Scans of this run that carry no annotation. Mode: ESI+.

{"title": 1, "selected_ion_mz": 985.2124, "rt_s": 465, "peak_mz": [116.052,117.060,145.090,172.115,173.113,233.065,286.033,288.033,289.037,310.235,389.191,471.105,472.106,473.101,474.100,475.095,537.399,975.321], "intensity": [142,56,52,522,70,52,155,72,65,52,53,999,261,641,119,161,65,57]}

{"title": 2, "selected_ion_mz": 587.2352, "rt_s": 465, "peak_mz": [130.956,141.091,158.971,182.896,185.094,185.885,199.163,226.956,227.118,243.945,311.280,323.090,375.158,487.343,518.361,528.433,542.415,584.381], "intensity": [754,578,929,578,824,736,666,999,929,648,596,911,666,736,578,561,543,683]}

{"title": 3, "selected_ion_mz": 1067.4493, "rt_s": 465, "peak_mz": [161.053,172.113,208.067,265.966,301.903,433.256,442.150,490.319,515.850,537.396,538.397,549.333,550.336,551.336,551.408,552.346,553.374,554.370], "intensity": [232,391,223,223,237,247,242,376,277,999,939,846,925,396,430,400,608,282]}

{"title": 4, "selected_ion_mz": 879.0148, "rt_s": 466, "peak_mz": [116.053,128.142,172.115,173.117,268.024,286.034,471.104,472.107,473.102,474.104,475.098], "intensity": [153,39,618,40,31,68,999,220,482,114,34]}

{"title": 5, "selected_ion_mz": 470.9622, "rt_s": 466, "peak_mz": [104.092,116.052,117.053,118.049,129.149,140.147,142.064,148.022,171.941,172.115,173.120,204.080,236.034,268.016,270.015,286.031,387.125,430.163], "intensity": [35,679,42,72,42,39,39,62,38,999,222,38,36,39,56,68,38,39]}

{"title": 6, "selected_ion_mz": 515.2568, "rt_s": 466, "peak_mz": [97.028,105.001,112.126,115.022,116.025,116.053,132.940,133.030,135.032,135.979,143.015,144.016,145.016,161.029,172.114,184.884,266.944,408.865], "intensity": [79,135,89,314,85,83,98,262,98,79,999,102,78,233,100,120,74,85]}

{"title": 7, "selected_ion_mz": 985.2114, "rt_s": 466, "peak_mz": [116.053,118.046,144.061,172.116,173.116,215.168,253.119,286.004,286.036,288.026,395.164,451.088,471.103,472.105,473.101,474.103,475.365,537.397], "intensity": [123,34,36,432,107,40,34,36,145,71,53,36,999,180,537,135,36,43]}

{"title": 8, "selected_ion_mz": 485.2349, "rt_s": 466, "peak_mz": [129.989,165.934,179.142,257.058,269.856,283.075,374.221,374.784,393.447,431.315,454.752,460.367,471.256,479.035,482.263,482.583,483.338], "intensity": [404,999,714,523,642,832,523,119,500,642,785,452,666,690,928,809,832]}

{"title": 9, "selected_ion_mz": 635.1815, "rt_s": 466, "peak_mz": [117.073,133.066,136.075,158.965,162.063,187.076,188.078,226.956,233.076,249.114,251.096,283.139,291.135,464.223,574.378,575.349,632.414,633.440], "intensity": [465,485,553,456,592,592,504,999,766,650,514,465,504,553,911,679,747,756]}

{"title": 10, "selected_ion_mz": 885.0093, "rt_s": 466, "peak_mz": [116.053,117.060,128.143,172.115,173.117,174.111,268.024,286.035,288.032,290.030,471.104,472.102,473.102,474.102,475.099,476.097,477.097,537.382], "intensity": [189,30,73,539,130,128,42,47,86,31,342,158,999,441,376,113,47,34]}

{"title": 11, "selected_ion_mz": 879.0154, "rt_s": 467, "peak_mz": [116.052,128.144,172.115,173.120,270.019,286.034,288.032,395.159,471.104,472.107,473.101,474.105,475.099], "intensity": [158,31,477,50,32,92,36,30,999,216,472,116,33]}

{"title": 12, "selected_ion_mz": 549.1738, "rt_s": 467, "peak_mz": [139.076,154.066,165.061,167.073,179.069,183.055,185.078,207.064,225.074,281.126,298.346,376.199,377.198,489.309,490.315,491.332,546.360,547.382], "intensity": [529,237,229,643,237,229,999,449,847,254,351,237,237,284,318,732,500,567]}

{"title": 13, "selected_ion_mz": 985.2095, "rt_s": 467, "peak_mz": [116.054,128.143,132.079,167.167,172.116,265.955,288.034,324.021,405.917,441.711,469.909,471.103,472.106,473.101,474.099,475.092,537.390,539.394], "intensity": [170,97,46,49,638,55,47,47,53,54,56,999,203,406,143,164,65,71]}

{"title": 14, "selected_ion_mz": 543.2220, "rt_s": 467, "peak_mz": [128.070,162.935,169.087,182.944,184.884,209.046,306.188,319.256,329.096,348.160,432.242,463.965,537.378,540.389,540.853,541.279,541.330,541.395], "intensity": [446,436,427,446,543,631,631,446,417,524,475,427,446,999,543,504,436,640]}

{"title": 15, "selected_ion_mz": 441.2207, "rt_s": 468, "peak_mz": [141.938,174.989,211.768,215.133,221.182,231.200,267.168,309.254,339.803,371.151,438.233,438.512,439.499], "intensity": [593,711,85,830,559,457,830,711,762,762,457,999,576]}

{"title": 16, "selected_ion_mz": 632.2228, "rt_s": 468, "peak_mz": [124.050,161.101,175.121,199.118,205.086,206.103,214.083,216.133,251.095,266.132,281.163,294.005,294.183,299.321,460.264,572.389,598.338,630.066], "intensity": [443,512,495,452,634,512,452,504,999,452,504,478,530,425,842,703,443,530]}

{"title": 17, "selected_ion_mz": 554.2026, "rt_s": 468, "peak_mz": [128.072,129.937,149.056,151.077,177.125,185.082,199.003,214.972,279.194,326.314,460.867,491.296,491.338,492.328,551.338,551.623,552.355,552.362], "intensity": [195,229,188,170,195,999,177,217,177,188,184,173,214,199,335,347,269,221]}

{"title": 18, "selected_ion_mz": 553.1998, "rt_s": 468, "peak_mz": [117.956,139.076,151.078,193.046,200.954,206.053,226.950,227.082,296.316,334.228,377.188,378.182,518.361,550.339,550.632,551.294,551.352,551.635], "intensity": [262,753,305,246,299,246,272,240,305,262,246,256,278,251,379,246,999,513]}

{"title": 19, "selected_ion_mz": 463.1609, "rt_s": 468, "peak_mz": [158.964,201.010,202.990,218.974,222.992,226.953,228.163,228.930,254.130,259.170,277.090,282.831,284.114,329.172,351.177,362.844,431.332,461.321], "intensity": [549,583,500,666,616,549,733,549,466,633,899,416,633,699,649,466,766,999]}

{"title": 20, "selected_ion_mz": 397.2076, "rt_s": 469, "peak_mz": [107.084,109.097,115.945,149.022,154.959,170.971,196.998,207.045,222.122,224.048,239.231,241.016,253.230,311.292,312.320,340.329], "intensity": [706,723,792,637,792,86,603,568,516,534,482,672,500,741,999,379]}

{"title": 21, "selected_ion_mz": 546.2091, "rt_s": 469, "peak_mz": [121.073,165.052,177.054,183.062,207.065,208.060,209.049,221.085,243.076,328.674,392.276,434.291,478.873,489.310,509.850,543.376,543.410,544.395], "intensity": [461,553,418,510,390,362,376,354,362,369,354,454,390,638,482,425,999,645]}

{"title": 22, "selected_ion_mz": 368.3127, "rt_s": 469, "peak_mz": [129.987,173.125,175.110,187.792,200.971,211.259,222.929,224.844,241.115,281.046,282.276,324.121,324.175,324.319,325.323,354.173,366.233], "intensity": [999,660,716,94,697,584,490,188,886,471,754,697,849,980,433,471,622]}

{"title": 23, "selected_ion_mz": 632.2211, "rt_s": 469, "peak_mz": [131.085,151.045,158.966,193.084,196.147,226.955,242.121,242.849,251.095,280.164,291.886,293.183,303.142,304.165,308.149,417.275,551.575,630.395], "intensity": [530,638,614,542,554,518,626,530,530,626,530,650,578,674,782,530,530,999]}

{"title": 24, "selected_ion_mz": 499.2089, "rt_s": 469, "peak_mz": [133.089,146.063,158.963,161.099,184.888,184.999,202.914,236.144,273.020,338.136,357.134,402.256,417.259,441.234,453.352,474.424,497.252,497.323], "intensity": [554,500,999,392,405,581,500,405,513,500,419,594,446,513,432,419,432,851]}

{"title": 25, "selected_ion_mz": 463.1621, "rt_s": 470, "peak_mz": [140.048,141.055,142.059,184.904,193.168,235.011,261.049,286.993,295.112,309.125,341.299,351.175,352.168,352.209,355.808,371.014,407.239,408.194], "intensity": [320,452,339,368,386,339,396,556,330,471,481,999,631,424,462,320,405,386]}

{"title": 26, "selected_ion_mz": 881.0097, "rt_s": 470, "peak_mz": [116.052,128.148,142.033,172.114,173.115,198.961,268.019,286.037,310.736,366.155,379.468,399.260,404.727,471.102,472.106,473.101,474.107,475.100], "intensity": [248,94,54,541,86,54,55,96,63,60,52,55,56,999,251,631,193,77]}

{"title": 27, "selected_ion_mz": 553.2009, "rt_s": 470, "peak_mz": [117.964,129.987,165.056,167.072,195.061,205.046,209.023,226.980,259.040,298.346,309.976,471.366,548.071,550.341,550.491,550.622,551.359,551.630], "intensity": [591,440,440,473,483,666,483,569,462,548,505,505,430,473,473,999,978,730]}

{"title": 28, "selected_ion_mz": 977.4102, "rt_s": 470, "peak_mz": [158.963,226.952,227.956,313.775,333.799,339.866,345.111,351.176,434.882,459.317,461.333,463.300,464.302,465.316,466.305,537.393,538.393,913.529], "intensity": [61,73,70,54,53,57,64,82,53,63,74,999,322,183,67,156,82,63]}

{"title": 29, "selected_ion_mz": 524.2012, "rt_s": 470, "peak_mz": [132.991,171.060,173.151,184.888,193.145,203.072,252.869,264.126,283.280,299.356,385.259,480.255,486.574,501.321,504.334,516.460,522.421,522.599], "intensity": [426,480,480,999,586,653,520,506,533,613,533,520,413,653,493,466,533,453]}

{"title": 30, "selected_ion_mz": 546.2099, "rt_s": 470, "peak_mz": [115.009,134.993,161.023,165.054,174.989,183.060,193.051,217.977,250.016,347.248,377.199,426.732,432.234,434.260,463.323,509.959,543.383,544.383], "intensity": [326,305,333,432,298,319,298,340,326,347,305,397,298,376,312,354,496,999]}

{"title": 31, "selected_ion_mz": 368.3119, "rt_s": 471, "peak_mz": [108.085,142.083,153.053,162.938,251.081,268.123,275.327,324.319,352.153,366.188], "intensity": [999,910,732,444,755,799,910,843,644,910]}

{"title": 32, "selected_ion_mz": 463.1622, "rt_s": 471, "peak_mz": [113.058,141.055,143.892,195.089,199.987,204.986,209.023,270.710,288.060,351.174,351.306,353.185,358.049,392.288,404.299,407.238,435.821,460.321], "intensity": [593,525,779,864,542,660,491,525,864,999,762,491,474,813,542,627,643,576]}

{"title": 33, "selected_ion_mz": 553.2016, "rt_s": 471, "peak_mz": [167.062,169.082,195.050,282.293,283.265,299.356,377.208,385.154,415.286,427.299,437.230,533.336,550.328,550.628,550.725,551.080,551.383,551.621], "intensity": [321,278,293,457,300,300,285,293,278,328,421,335,321,935,278,357,521,999]}

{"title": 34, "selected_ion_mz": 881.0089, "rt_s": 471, "peak_mz": [116.051,128.147,158.954,172.115,238.902,240.887,268.022,270.039,286.036,296.169,387.779,395.159,471.105,472.107,473.104,474.107,474.164,537.385], "intensity": [147,58,52,604,59,60,78,63,230,69,53,60,999,132,565,159,54,78]}

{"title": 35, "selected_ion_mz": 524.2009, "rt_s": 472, "peak_mz": [134.095,151.077,162.933,174.087,184.887,207.080,211.118,251.107,252.876,275.212,323.044,353.226,385.181,433.389,465.292,480.286,521.316,522.325], "intensity": [913,706,603,723,826,637,964,654,672,672,775,569,620,861,982,672,792,999]}

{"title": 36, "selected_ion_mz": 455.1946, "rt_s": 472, "peak_mz": [126.994,157.033,181.054,184.889,185.882,186.882,202.834,363.728,365.880,371.148,385.154,391.366,401.283,413.183,413.264,423.167,453.221,453.327], "intensity": [254,571,713,587,555,206,840,79,301,618,999,507,555,523,507,602,745,491]}

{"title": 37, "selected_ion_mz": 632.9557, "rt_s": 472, "peak_mz": [159.082,188.111,195.853,205.137,207.128,248.130,266.141,278.135,293.161,320.196,325.219,478.330,553.358,587.435,596.836,598.383,618.317,631.444], "intensity": [352,323,352,424,345,999,597,323,331,352,395,503,395,352,323,374,345,704]}

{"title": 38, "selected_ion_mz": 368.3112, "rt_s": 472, "peak_mz": [106.065,107.965,147.118,186.129,233.233,267.000,282.279,324.326,325.330], "intensity": [642,785,196,482,749,321,392,607,999]}

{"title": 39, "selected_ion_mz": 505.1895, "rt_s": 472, "peak_mz": [141.015,177.195,196.978,201.988,231.067,234.121,252.876,261.965,289.955,371.148,391.214,393.212,439.163,489.415,502.088,502.346,503.321,503.349], "intensity": [749,699,549,799,500,683,566,500,633,599,549,849,649,666,500,516,999,733]}

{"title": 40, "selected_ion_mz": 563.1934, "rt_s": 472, "peak_mz": [105.065,152.069,158.960,181.084,183.025,197.088,198.086,248.976,315.148,375.949,391.201,473.359,505.319,516.311,526.340,526.838,561.397,561.562], "intensity": [734,780,609,640,609,609,609,734,843,593,609,671,703,640,718,734,999,718]}

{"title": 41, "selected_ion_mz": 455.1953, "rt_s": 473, "peak_mz": [107.051,147.998,173.073,181.041,184.885,196.113,228.990,245.003,269.150,269.219,270.117,325.054,388.677,411.207,439.317,450.201,451.371,453.323], "intensity": [920,666,607,940,705,666,842,196,666,842,98,607,274,999,940,333,255,490]}

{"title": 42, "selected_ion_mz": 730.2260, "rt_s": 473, "peak_mz": [242.161,272.164,301.156,318.176,371.162,398.223,442.217,498.273,498.322,558.296,639.624,671.460,672.437,699.946,727.476,727.521,728.010,728.508], "intensity": [339,384,412,333,333,367,327,344,327,333,310,350,367,322,412,513,644,999]}

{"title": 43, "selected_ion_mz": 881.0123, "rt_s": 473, "peak_mz": [116.047,128.144,172.116,173.120,174.111,202.072,209.086,321.222,352.915,369.287,399.045,471.102,472.102,473.100,474.103,537.407,693.919,833.533], "intensity": [132,171,557,68,63,58,71,61,71,78,60,999,261,473,171,60,61,61]}

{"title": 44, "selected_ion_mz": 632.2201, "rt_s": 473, "peak_mz": [100.075,135.124,158.974,181.059,188.098,191.126,216.923,252.838,255.048,266.136,293.172,309.317,323.165,340.178,346.773,477.317,598.913,630.390], "intensity": [451,547,451,413,432,538,394,403,394,941,999,451,442,394,413,461,519,490]}

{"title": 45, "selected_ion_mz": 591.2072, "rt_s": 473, "peak_mz": [119.087,155.078,165.056,185.882,205.082,252.874,259.155,282.282,285.794,301.222,309.327,478.260,479.255,543.314,554.861,588.413,588.511,589.439], "intensity": [572,388,475,495,388,417,485,378,378,495,786,388,650,456,446,562,388,999]}

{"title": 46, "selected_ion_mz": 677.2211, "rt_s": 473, "peak_mz": [121.071,138.067,184.886,190.774,197.980,229.084,245.010,261.075,287.084,309.880,430.787,505.276,538.396,613.353,617.406,642.918,643.895,675.462], "intensity": [444,398,694,435,398,407,435,564,426,463,398,481,583,407,999,786,463,601]}

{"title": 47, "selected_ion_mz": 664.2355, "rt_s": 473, "peak_mz": [113.144,137.009,158.959,171.010,202.123,217.102,226.944,245.143,261.168,311.292,339.360,340.226,391.303,461.333,551.313,576.416,614.196,661.476], "intensity": [820,656,701,656,656,820,656,820,790,954,999,641,641,790,671,715,761,999]}

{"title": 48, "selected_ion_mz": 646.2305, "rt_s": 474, "peak_mz": [176.139,187.075,201.126,234.149,256.129,274.142,280.150,291.193,292.155,320.142,584.390,585.407,586.419,589.353,642.421,642.924,643.426,644.408], "intensity": [373,296,311,538,348,274,410,267,307,432,380,318,432,450,443,578,739,999]}

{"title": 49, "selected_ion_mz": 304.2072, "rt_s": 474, "peak_mz": [145.057,212.235,241.239,301.249,302.304], "intensity": [337,999,227,32,175]}

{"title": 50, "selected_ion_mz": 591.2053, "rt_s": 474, "peak_mz": [177.131,184.887,215.092,220.987,240.878,252.875,309.324,381.281,405.171,461.256,479.268,545.362,573.339,587.391,588.414,589.356,589.431,589.670], "intensity": [521,977,521,532,500,826,500,609,489,760,999,695,554,489,489,489,847,706]}

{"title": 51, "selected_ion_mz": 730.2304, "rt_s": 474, "peak_mz": [226.944,260.165,262.189,347.174,371.165,390.150,413.280,500.288,610.400,618.307,646.416,664.490,670.428,692.892,727.495,727.545,727.993,728.496], "intensity": [194,177,177,212,264,184,177,257,274,225,187,222,225,198,427,260,409,999]}

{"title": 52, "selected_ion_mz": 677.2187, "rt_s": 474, "peak_mz": [156.061,187.075,238.164,424.293,505.279,506.273,544.507,565.288,617.389,617.423,618.385,618.431,642.417,642.926,643.432,646.498,675.339,675.472], "intensity": [304,310,331,261,271,337,282,353,510,418,271,320,727,999,396,266,288,348]}

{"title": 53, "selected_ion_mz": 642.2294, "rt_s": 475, "peak_mz": [121.013,137.010,153.009,161.063,161.130,171.011,200.153,201.131,234.152,247.154,256.129,283.265,311.292,320.149,373.298,524.624,584.385,640.417], "intensity": [999,340,233,242,242,229,225,377,430,389,250,352,344,479,344,221,454,262]}

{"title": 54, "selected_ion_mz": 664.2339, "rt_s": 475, "peak_mz": [128.945,137.007,164.078,172.109,193.907,202.899,226.959,280.910,283.265,306.283,311.296,357.183,373.294,490.288,659.370,661.466,662.461,662.513], "intensity": [456,417,417,465,446,446,427,436,417,553,960,475,407,543,427,582,999,611]}

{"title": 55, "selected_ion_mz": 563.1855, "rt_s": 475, "peak_mz": [107.084,133.063,151.072,152.074,177.089,179.070,180.071,197.080,198.086,281.297,336.140,391.211,448.267,449.284,451.229,503.333,560.387,561.397], "intensity": [181,303,468,155,205,999,148,578,233,256,160,494,172,148,273,233,506,597]}

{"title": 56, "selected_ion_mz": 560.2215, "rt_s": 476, "peak_mz": [133.066,151.075,163.116,177.087,179.067,181.119,197.083,236.125,276.113,279.089,391.207,446.249,448.267,451.216,500.319,503.334,504.339,558.375], "intensity": [265,783,302,909,652,338,999,330,302,404,461,290,347,286,294,530,363,820]}

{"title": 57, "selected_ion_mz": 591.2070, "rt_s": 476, "peak_mz": [103.015,150.073,181.049,184.889,223.078,303.846,313.187,349.123,349.927,357.150,419.266,479.259,535.310,545.352,555.861,560.304,587.411,588.898], "intensity": [495,425,425,742,495,416,465,702,435,406,396,999,406,445,455,544,396,455]}

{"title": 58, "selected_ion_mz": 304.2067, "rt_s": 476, "peak_mz": [111.117,124.115,149.825,170.111,192.875,212.233,221.115,224.108,228.049,275.149,287.115], "intensity": [93,39,124,248,387,999,403,279,39,232,271]}

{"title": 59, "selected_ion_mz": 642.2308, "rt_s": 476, "peak_mz": [137.007,149.066,153.006,171.008,172.069,235.090,256.129,260.121,262.147,265.963,283.262,302.141,311.296,320.149,406.194,477.316,584.390,585.396], "intensity": [644,413,579,558,413,435,536,427,427,405,724,514,579,652,405,471,999,558]}

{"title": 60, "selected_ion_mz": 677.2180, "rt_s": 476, "peak_mz": [115.071,187.076,206.084,279.080,287.142,393.167,487.264,536.858,590.438,598.373,613.370,617.406,618.405,642.425,642.927,643.418,643.455,643.927], "intensity": [173,195,180,263,184,278,210,184,259,195,229,605,447,999,443,207,184,184]}

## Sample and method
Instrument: maXis
Method: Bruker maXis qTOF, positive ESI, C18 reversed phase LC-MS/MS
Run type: standard
Material: natural product library compound MLS001158986
Dataset: NIH Natural Products Library
MassIVE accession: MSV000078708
